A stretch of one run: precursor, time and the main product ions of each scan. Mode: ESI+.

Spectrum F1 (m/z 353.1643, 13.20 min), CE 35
345.1883   107
344.2812   1000
341.3388   167
336.2961   63
335.1060   277
308.7858   161
307.9868   364
307.0050   146
304.0377   95
294.8043   109
289.1450   61
280.9485   92
263.0163   95
191.0776   241

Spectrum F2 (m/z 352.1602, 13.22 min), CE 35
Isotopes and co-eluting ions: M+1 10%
343.7187   394
343.0696   492
335.0610   51
334.1164   299
320.9931   49
319.7723   43
308.0541   54
307.2151   42
305.6801   136
295.1504   74
288.1255   43
190.1487   1000
173.1282   77
144.1682   150

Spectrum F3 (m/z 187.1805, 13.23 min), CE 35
181.8983   54
181.0309   265
179.8341   1000
155.0781   550
151.9370   87
146.9935   941
146.1385   209
143.9789   94
143.1741   131
142.1485   233
118.9644   31
115.0861   200
97.0470   76
77.0765   105

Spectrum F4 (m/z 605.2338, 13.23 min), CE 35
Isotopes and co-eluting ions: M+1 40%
588.2614   405
587.2561   303
559.3388   96
431.2207   88
413.2195   110
396.2704   50
393.3339   35
337.1955   644
251.2377   379
234.1797   1000

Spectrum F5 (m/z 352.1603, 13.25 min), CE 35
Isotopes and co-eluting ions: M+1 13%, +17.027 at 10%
343.7138   745
342.8517   899
337.3304   116
334.9854   297
334.0530   499
330.1186   124
321.3957   83
319.1910   85
307.8484   136
298.2699   140
217.9400   82
190.0127   1000
177.1365   70
144.1852   93

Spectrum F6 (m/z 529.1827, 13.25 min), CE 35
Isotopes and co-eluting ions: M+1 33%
512.1168   518
511.1464   296
483.2277   128
355.1385   47
337.1132   1000
320.1989   184
319.1629   138
302.1462   29
295.1764   64
292.2819   26
252.1799   38
190.1684   22

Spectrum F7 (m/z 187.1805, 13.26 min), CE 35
167.0701   176
154.9322   1000
150.0582   115
143.0685   354
130.9891   354
129.8868   142
129.0294   432
127.0181   383
88.0180   141

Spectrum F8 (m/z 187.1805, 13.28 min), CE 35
184.1908   36
180.0845   181
179.0687   1000
171.1060   34
159.1216   164
153.0611   45
146.9946   276
146.0904   244
145.1276   44
140.8700   73
136.0689   30
97.0268   24

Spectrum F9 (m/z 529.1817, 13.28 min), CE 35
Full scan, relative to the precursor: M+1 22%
512.1070   529
511.1741   310
483.1772   149
355.1492   41
338.1060   21
337.1103   1000
320.1304   147
319.1191   133
295.1773   70
292.1592   24
252.0443   40

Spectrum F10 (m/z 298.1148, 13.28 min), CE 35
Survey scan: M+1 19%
166.0925   1000

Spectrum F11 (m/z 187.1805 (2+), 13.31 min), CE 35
178.3194   1000
169.7231   90

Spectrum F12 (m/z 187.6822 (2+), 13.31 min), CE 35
179.2349   33
178.3745   1000
169.7489   85

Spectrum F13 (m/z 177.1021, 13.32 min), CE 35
160.1389   1000

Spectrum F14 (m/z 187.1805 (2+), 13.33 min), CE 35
178.2941   1000
169.6815   91

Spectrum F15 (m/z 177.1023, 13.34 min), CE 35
160.0910   1000

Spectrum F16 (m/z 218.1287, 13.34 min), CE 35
208.9892   103
202.9407   145
200.0954   1000
189.9910   179
188.1542   55
183.2299   148
177.0051   184
176.1840   54
174.1539   91
172.2069   644
162.0766   55
156.9462   56
146.9961   129
73.1075   98

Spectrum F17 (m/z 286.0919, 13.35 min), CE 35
268.1058   682
250.0396   1000
232.1663   21
127.1317   47
124.0967   528
109.0564   49
106.0336   71

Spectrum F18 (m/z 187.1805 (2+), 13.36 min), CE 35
178.2899   1000
169.7438   89

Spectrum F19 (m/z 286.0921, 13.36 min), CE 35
268.1414   725
250.0542   1000
232.1493   22
127.0572   64
124.1572   556
109.1282   53
106.0800   60

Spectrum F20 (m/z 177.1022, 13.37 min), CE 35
160.0821   1000

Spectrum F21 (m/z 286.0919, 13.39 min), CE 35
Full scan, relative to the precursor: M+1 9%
268.0725   707
250.0652   1000
232.2029   21
127.1383   67
124.0316   542
109.0831   55

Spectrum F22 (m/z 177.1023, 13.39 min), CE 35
160.0936   1000

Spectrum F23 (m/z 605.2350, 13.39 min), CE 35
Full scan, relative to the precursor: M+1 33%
588.1323   455
587.2421   296
586.6309   23
559.2878   114
431.1929   96
413.1505   107
396.2009   55
337.1434   478
251.2083   414
234.1035   1000

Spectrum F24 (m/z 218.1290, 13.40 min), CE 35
209.9529   101
208.7954   484
207.0871   77
200.9521   81
200.1062   618
189.9560   149
183.0379   49
177.0837   98
174.2121   50
172.1629   1000
154.1776   499
146.9807   61
122.0792   71
72.0569   58

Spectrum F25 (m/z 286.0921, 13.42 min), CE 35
268.0508   756
250.1632   1000
232.0631   22
127.0781   62
124.0285   583
109.0410   59

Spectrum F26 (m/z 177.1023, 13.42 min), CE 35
160.0799   1000

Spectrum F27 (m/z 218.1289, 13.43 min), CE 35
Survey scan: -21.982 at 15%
208.9536   278
201.1384   142
200.1791   886
194.8592   232
190.1663   117
179.1163   85
177.1109   167
176.2263   74
172.1177   1000
158.0644   76
154.1778   520
144.0882   88
121.8536   95
73.0892   136

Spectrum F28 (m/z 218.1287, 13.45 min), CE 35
212.0880   179
208.9455   675
201.2496   122
200.1105   789
194.8342   226
190.0849   264
187.9911   1000
185.9466   298
183.1965   120
178.8241   242
177.1246   150
174.1649   196
171.0640   123
154.1878   567

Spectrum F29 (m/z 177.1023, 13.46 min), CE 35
160.0822   1000

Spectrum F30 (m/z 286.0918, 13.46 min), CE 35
278.2097   22
268.1127   734
250.0274   1000
127.1165   48
124.0515   546
109.1113   44
106.1294   62

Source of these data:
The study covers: Solanum lycopersicum, Solanum peruvianum, Solanum pennellii, Solanum galapagense
Instrument: LTQ-FT (Thermo Fisher Scientific)
Run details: organism: Solanum pennellii; cultivar: LA0716; tissue: fruit
Project: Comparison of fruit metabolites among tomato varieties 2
